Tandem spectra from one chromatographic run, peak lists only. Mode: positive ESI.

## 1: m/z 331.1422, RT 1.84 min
91.056[30]
98.985[23]
149.022[58]
150.026[29]
189.067[26]
205.098[116]
208.128[26]
220.124[999]
223.148[52]
235.147[993]
252.990[33]
278.217[31]
281.106[29]
299.122[29]
313.137[96]
314.148[86]
314.272[21]
331.146[198]

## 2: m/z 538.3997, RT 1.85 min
184.073[20]
259.013[105]
391.358[42]
465.182[95]
467.386[53]
478.188[45]
480.344[999]
485.261[32]
485.399[61]
503.408[222]
521.185[28]
521.244[41]
521.421[247]
532.336[56]

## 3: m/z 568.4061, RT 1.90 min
104.107[22]
184.072[109]
492.344[70]
510.355[999]
568.409[174]

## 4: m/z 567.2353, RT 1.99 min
59.064[124]
184.075[9]
403.289[18]
447.257[8]
447.277[46]
466.179[12]
466.202[12]
507.286[12]
507.326[32]
507.349[16]
508.378[24]
509.376[146]
526.215[8]
526.236[15]
526.261[15]
532.446[26]
549.362[11]
549.438[11]
549.460[6]
550.402[10]
550.463[6]
567.236[999]

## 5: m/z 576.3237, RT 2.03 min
88.114[211]
119.086[199]
133.065[45]
235.149[12]
263.127[85]
307.118[30]
397.199[96]
411.179[40]
531.272[512]
576.325[999]

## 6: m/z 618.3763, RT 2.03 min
88.077[11]
88.114[382]
119.086[16]
397.200[9]
531.274[57]
616.398[11]
618.374[999]

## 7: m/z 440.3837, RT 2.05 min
88.116[24]
89.060[64]
133.086[100]
134.089[44]
135.090[34]
177.114[34]
178.118[22]
179.114[20]
239.148[221]
240.152[346]
241.155[323]
279.238[20]
320.200[46]
377.339[45]
387.327[60]
397.275[56]
405.331[79]
422.311[18]
422.349[21]
423.237[23]
423.356[418]
440.383[999]

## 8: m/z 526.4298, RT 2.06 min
89.061[57]
133.086[100]
177.112[57]
184.073[126]
185.076[54]
186.078[39]
221.138[16]
223.052[49]
239.147[15]
279.111[12]
283.173[18]
327.201[446]
335.176[11]
397.059[33]
453.122[135]
508.367[15]
509.183[472]
509.402[131]
526.427[999]

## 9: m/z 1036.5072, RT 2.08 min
119.086[37]
307.116[23]
397.200[63]
411.179[34]
531.273[999]
547.268[44]
548.298[512]
1036.504[328]

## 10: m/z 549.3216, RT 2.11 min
119.086[464]
120.090[202]
133.065[113]
134.069[43]
235.147[21]
236.150[26]
263.128[131]
264.131[105]
307.118[53]
308.121[51]
397.200[74]
398.204[174]
411.178[40]
412.183[104]
489.218[21]
531.270[36]
532.275[999]

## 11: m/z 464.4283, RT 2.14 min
88.114[330]
142.027[29]
171.137[690]
173.024[38]
198.053[40]
292.299[999]
310.308[535]
383.330[34]
383.344[52]
390.277[152]
401.334[44]
404.253[45]
411.311[42]
429.340[286]
446.302[582]
447.204[39]
447.296[29]
447.344[211]
447.381[29]
464.427[345]

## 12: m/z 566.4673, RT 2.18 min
104.110[51]
321.204[43]
381.300[63]
391.363[67]
399.308[256]
417.327[74]
435.335[63]
435.345[88]
465.321[52]
495.416[143]
496.351[63]
506.197[45]
506.330[54]
507.239[72]
507.265[45]
508.361[224]
508.381[999]
513.422[214]
525.242[69]
531.439[981]
548.465[66]
549.447[753]

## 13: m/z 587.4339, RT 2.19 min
253.212[124]
264.242[172]
281.245[478]
282.244[358]
295.204[133]
298.235[89]
299.258[231]
300.261[366]
317.267[338]
318.273[244]
428.757[361]
429.253[684]
493.347[172]
516.448[196]
527.310[231]
527.344[99]
534.453[582]
552.472[999]
557.375[394]
569.403[245]
569.470[206]
570.476[752]

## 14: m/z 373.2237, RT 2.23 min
59.065[31]
105.074[33]
123.114[31]
137.132[38]
176.149[51]
190.164[33]
246.226[95]
246.241[48]
263.241[75]
264.241[209]
271.935[47]
295.195[999]
313.208[32]
332.268[29]
337.279[45]
338.279[186]
355.216[249]
356.134[57]
356.183[34]
356.210[46]
356.290[184]
356.323[61]

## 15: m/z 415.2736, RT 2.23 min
119.087[23]
295.195[999]
313.205[42]
355.215[306]

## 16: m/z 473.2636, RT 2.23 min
59.064[139]
157.024[15]
295.193[300]
345.153[15]
353.143[57]
353.212[23]
353.237[87]
355.220[98]
356.281[19]
377.198[66]
402.352[8]
406.339[8]
411.167[16]
413.166[12]
413.260[148]
429.299[17]
438.367[19]
455.195[9]
455.370[30]
473.266[999]

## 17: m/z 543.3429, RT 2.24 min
59.066[8]
104.108[75]
162.949[11]
184.072[8]
240.098[13]
316.950[9]
323.231[8]
341.303[37]
447.222[12]
447.288[13]
459.219[25]
472.419[11]
484.263[7]
490.433[16]
503.240[12]
504.808[8]
506.288[24]
506.355[82]
508.456[8]
513.808[37]
541.601[8]
543.344[999]

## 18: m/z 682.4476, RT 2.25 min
104.108[92]
203.010[21]
262.078[43]
459.213[37]
487.282[26]
503.244[21]
506.275[26]
524.370[47]
546.355[28]
554.333[999]
554.842[33]
562.317[107]
605.188[73]
622.338[976]
664.271[30]
665.477[29]
682.454[372]

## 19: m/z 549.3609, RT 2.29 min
104.108[15]
119.086[130]
120.089[52]
133.065[41]
134.068[16]
263.125[28]
264.130[22]
307.117[22]
308.120[17]
397.198[17]
398.206[48]
411.184[19]
412.182[32]
489.280[54]
490.288[208]
532.276[712]
549.359[999]

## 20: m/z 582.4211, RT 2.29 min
104.108[27]
184.073[112]
506.359[90]
524.368[999]
582.422[136]

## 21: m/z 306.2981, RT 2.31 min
57.078[31]
71.091[38]
85.104[27]
88.113[34]
89.062[332]
99.120[34]
107.072[999]
113.061[28]
219.179[66]
289.195[45]
289.275[883]
306.299[363]

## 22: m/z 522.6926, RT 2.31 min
104.110[171]
184.073[999]
469.386[182]
469.405[454]
486.398[185]
500.801[469]
501.305[63]
504.336[408]
504.359[188]
504.417[560]
505.423[628]

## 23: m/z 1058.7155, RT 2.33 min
524.367[122]
525.372[11]
526.369[11]
538.383[11]
546.351[76]
797.040[12]
1047.727[476]
1048.738[13]
1058.714[999]

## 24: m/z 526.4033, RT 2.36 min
86.098[46]
104.109[284]
105.112[115]
106.113[29]
125.001[57]
184.074[999]
185.076[510]
186.078[360]
258.111[23]
341.305[22]
342.309[32]
343.311[72]
449.293[46]
506.359[35]
508.366[886]
524.696[52]

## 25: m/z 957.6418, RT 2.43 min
104.107[32]
319.202[21]
487.286[53]
530.378[28]
531.386[26]
546.352[358]
547.353[222]
563.337[23]
583.377[23]
616.176[110]
617.181[245]
674.239[23]
675.227[70]
675.478[23]
701.429[30]
816.004[45]
816.500[63]
816.526[37]
897.500[32]
897.529[48]
897.650[66]
957.648[999]

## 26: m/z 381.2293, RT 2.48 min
321.210[999]
339.221[23]
381.228[116]

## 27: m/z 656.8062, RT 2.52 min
337.024[24]
393.085[31]
394.090[24]
525.179[78]
526.183[36]
527.183[68]
581.240[303]
582.241[89]
583.249[360]
584.242[45]
637.304[988]
638.305[41]
639.310[999]
640.310[133]
648.292[43]
654.332[157]
656.805[435]

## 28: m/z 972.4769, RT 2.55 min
525.179[24]
581.241[166]
637.302[999]
638.310[49]
654.330[432]
972.477[313]

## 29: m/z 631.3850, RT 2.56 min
59.065[18]
100.115[39]
101.070[9]
101.110[75]
119.086[40]
120.085[13]
133.067[43]
134.064[26]
235.136[9]
263.133[34]
282.050[10]
307.105[8]
355.066[11]
397.191[33]
398.202[27]
511.311[40]
531.259[63]
531.294[14]
532.270[320]
546.352[31]
613.501[15]
631.378[999]

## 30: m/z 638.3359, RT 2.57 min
337.023[80]
338.027[45]
393.086[76]
394.090[65]
469.118[33]
470.120[49]
525.179[74]
526.182[311]
581.241[174]
582.244[999]
621.308[96]

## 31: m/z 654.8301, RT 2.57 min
337.022[50]
393.085[47]
469.117[32]
525.178[153]
526.181[55]
581.240[515]
582.245[224]
637.302[999]
638.307[696]
654.829[38]

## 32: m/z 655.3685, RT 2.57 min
337.022[25]
393.085[27]
394.089[23]
470.121[21]
525.179[51]
526.181[96]
581.240[116]
582.242[250]
637.304[68]
638.304[999]

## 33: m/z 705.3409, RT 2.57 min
69.048[170]
184.069[40]
358.072[11]
526.178[44]
581.227[34]
582.240[171]
596.233[14]
638.297[146]
643.304[14]
643.329[28]
644.308[39]
644.331[53]
645.319[436]
645.443[28]
660.280[50]
663.332[133]
664.281[32]
705.342[999]

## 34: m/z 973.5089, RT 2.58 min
525.178[27]
581.241[160]
582.244[129]
583.247[31]
637.303[999]
638.306[885]
639.310[321]
654.330[343]
655.333[310]
656.335[112]

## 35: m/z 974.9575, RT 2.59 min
581.240[127]
582.248[23]
637.304[999]
638.310[143]
639.310[107]
640.313[50]
654.329[238]
655.333[41]
656.336[31]
659.285[626]
660.287[29]
966.445[48]
974.956[821]

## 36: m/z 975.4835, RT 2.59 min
581.239[132]
582.245[56]
637.304[999]
638.307[517]
639.311[42]
640.313[22]
654.331[206]
655.332[118]
659.285[726]
660.289[349]
966.944[80]

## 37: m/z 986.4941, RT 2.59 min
350.192[27]
581.240[74]
637.300[759]
654.333[205]
659.276[130]
660.289[108]
661.309[44]
675.229[29]
675.254[76]
676.262[103]
677.261[46]
682.360[999]
986.490[398]

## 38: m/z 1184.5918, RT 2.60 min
119.085[22]
397.199[55]
411.179[29]
531.272[999]
548.299[117]
637.304[78]
654.329[31]
1184.596[448]

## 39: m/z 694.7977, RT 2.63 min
59.064[206]
327.291[20]
407.252[22]
525.178[63]
579.532[872]
581.240[271]
634.447[50]
637.302[701]
638.318[25]
654.306[18]
654.333[20]
656.276[294]
658.259[19]
677.520[45]
686.289[380]
694.801[999]

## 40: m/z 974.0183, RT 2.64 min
581.242[125]
582.243[121]
583.246[54]
637.303[855]
638.307[999]
639.310[557]
640.310[136]
654.330[257]
655.334[309]
656.334[176]
657.336[39]

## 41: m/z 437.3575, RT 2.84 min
149.022[17]
152.072[10]
184.074[15]
195.116[23]
207.107[16]
223.113[45]
256.960[48]
308.112[10]
336.236[10]
377.042[21]
377.169[16]
377.202[16]
384.328[21]
392.279[49]
402.332[85]
405.322[17]
419.349[6]
419.359[28]
420.310[95]
420.338[45]
420.362[17]
437.364[999]

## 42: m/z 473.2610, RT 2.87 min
59.063[166]
59.079[32]
88.078[10]
88.114[64]
119.092[11]
413.031[10]
420.381[10]
430.291[5]
437.358[15]
456.380[5]
471.759[21]
473.262[999]

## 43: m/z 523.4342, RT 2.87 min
59.062[69]
132.138[93]
184.075[195]
237.183[55]
245.234[56]
265.217[59]
279.233[117]
307.259[47]
371.323[52]
389.345[53]
405.338[199]
445.403[95]
451.384[210]
452.393[124]
469.399[191]
469.413[58]
470.413[239]
487.425[208]
488.424[505]
505.417[999]
505.469[121]
506.429[340]

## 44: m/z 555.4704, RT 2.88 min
59.063[119]
59.073[36]
207.034[101]
223.064[158]
224.065[95]
266.996[133]
268.002[124]
281.052[63]
282.054[157]
297.084[38]
355.071[202]
356.070[516]
371.099[273]
372.101[797]
421.179[84]
520.125[62]
520.151[62]
537.487[59]
538.141[176]
538.429[107]
539.239[32]
555.465[999]

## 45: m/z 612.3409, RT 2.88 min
74.099[73]
121.100[32]
261.220[47]
263.236[54]
279.232[560]
281.246[54]
295.223[33]
297.240[350]
315.251[281]
317.269[43]
375.362[48]
391.358[79]
403.357[61]
405.373[290]
421.371[51]
531.476[31]
539.261[33]
541.470[60]
559.474[382]
577.479[999]
595.489[956]
612.345[686]

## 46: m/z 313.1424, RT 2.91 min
59.062[49]
91.057[619]
109.105[42]
121.023[31]
149.023[999]
154.090[25]
205.084[317]
271.157[34]
278.211[34]
295.217[26]
296.151[35]
296.181[26]
296.229[158]
313.143[492]

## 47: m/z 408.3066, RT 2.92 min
81.019[73]
94.027[50]
136.072[32]
149.024[220]
150.087[33]
164.104[49]
167.030[32]
178.118[62]
192.136[41]
195.124[44]
206.152[78]
220.167[48]
221.175[492]
222.182[51]
248.161[33]
249.207[32]
250.178[789]
266.173[285]
362.304[185]
391.286[131]
406.291[154]
408.308[999]

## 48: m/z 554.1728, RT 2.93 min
207.030[77]
223.063[275]
266.997[165]
281.051[190]
297.081[43]
341.019[23]
355.069[666]
371.100[999]
419.180[32]
420.181[97]
445.116[33]
519.132[31]
537.146[117]
537.437[26]
554.173[275]

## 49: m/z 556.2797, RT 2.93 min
159.080[125]
175.018[50]
223.064[89]
225.060[50]
231.074[48]
266.999[53]
268.001[43]
268.996[55]
281.049[56]
282.047[39]
283.048[80]
355.069[105]
356.074[63]
357.067[335]
371.100[168]
371.223[73]
372.101[117]
373.098[418]
483.193[79]
521.432[45]
539.146[85]
539.253[999]

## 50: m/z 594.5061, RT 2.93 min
279.232[104]
391.356[65]
405.369[81]
433.370[22]
435.354[21]
447.344[23]
449.366[22]
523.445[54]
541.456[207]
559.470[999]
577.478[728]
594.500[292]

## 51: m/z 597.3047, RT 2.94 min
59.064[82]
245.222[37]
263.240[42]
281.248[231]
299.258[95]
317.266[152]
318.214[31]
319.221[44]
403.207[40]
403.352[46]
404.353[54]
455.137[243]
497.335[35]
537.265[38]
537.286[123]
544.480[158]
561.487[82]
562.491[457]
579.436[42]
579.495[130]
580.485[67]
597.302[999]

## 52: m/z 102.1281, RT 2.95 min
58.069[89]
60.049[619]
60.085[178]
72.084[20]
74.099[71]
102.129[999]

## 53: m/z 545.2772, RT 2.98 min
165.032[33]
183.041[138]
229.001[301]
273.177[22]
379.107[106]
435.167[999]
545.279[518]

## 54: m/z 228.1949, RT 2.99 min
55.057[110]
67.057[255]
69.072[61]
79.062[63]
81.072[156]
83.088[84]
91.055[49]
93.073[59]
95.086[262]
97.104[41]
109.105[174]
111.082[69]
133.102[97]
147.118[68]
149.060[70]
151.151[72]
155.103[62]
175.149[424]
193.160[285]
211.097[54]
211.169[208]
228.198[999]

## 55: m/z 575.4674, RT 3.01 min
59.064[22]
119.085[8]
209.153[14]
277.219[24]
279.117[8]
279.222[9]
389.334[15]
403.359[19]
433.145[17]
433.160[19]
443.361[8]
459.374[10]
461.349[13]
461.397[10]
463.362[8]
471.284[10]
475.360[8]
516.316[19]
521.433[33]
539.433[38]
557.458[208]
575.463[999]

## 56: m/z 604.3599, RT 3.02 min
74.099[130]
88.114[36]
119.087[19]
323.278[108]
324.280[96]
435.166[14]
531.267[144]
544.358[12]
544.385[22]
562.375[13]
568.404[21]
569.459[22]
586.491[26]
587.325[503]
587.458[52]
604.358[999]

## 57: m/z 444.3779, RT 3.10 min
59.064[140]
98.975[26]
309.190[29]
309.207[97]
310.212[375]
315.181[30]
323.224[322]
324.228[999]
325.220[23]
342.234[74]
343.189[29]
363.361[85]
377.355[37]
381.373[125]
383.252[23]
384.251[336]
408.405[40]
409.360[135]
427.309[26]
427.332[26]
427.376[114]
444.376[426]

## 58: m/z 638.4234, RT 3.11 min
59.063[130]
184.072[6]
526.188[6]
581.222[7]
582.237[35]
593.336[8]
593.360[16]
603.432[10]
621.304[53]
621.511[15]
638.422[999]

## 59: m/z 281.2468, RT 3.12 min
55.057[396]
69.073[384]
71.089[450]
95.088[451]
109.104[557]
123.113[395]
127.091[722]
133.102[493]
165.160[595]
180.107[382]
197.104[999]
207.088[358]
221.044[423]
221.135[423]
221.146[476]
239.148[440]
239.190[440]
245.231[892]
253.251[453]
263.227[578]
263.243[973]
264.138[463]

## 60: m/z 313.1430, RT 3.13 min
57.074[30]
59.064[63]
81.073[22]
91.056[644]
121.102[30]
128.033[22]
147.121[45]
149.022[999]
149.087[24]
152.075[24]
205.086[436]
212.171[29]
221.113[37]
235.210[30]
253.078[63]
281.241[33]
296.230[181]
296.242[34]
296.298[26]
313.142[779]

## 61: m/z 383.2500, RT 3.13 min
323.225[999]
341.239[28]
383.251[393]

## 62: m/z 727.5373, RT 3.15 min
309.209[106]
323.225[87]
383.247[78]
443.265[212]
607.492[122]
667.514[999]
727.533[165]

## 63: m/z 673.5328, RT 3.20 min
329.243[999]
367.279[188]
389.263[65]
613.407[25]
613.497[106]
631.498[28]
673.533[875]

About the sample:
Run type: pooled QC
Project: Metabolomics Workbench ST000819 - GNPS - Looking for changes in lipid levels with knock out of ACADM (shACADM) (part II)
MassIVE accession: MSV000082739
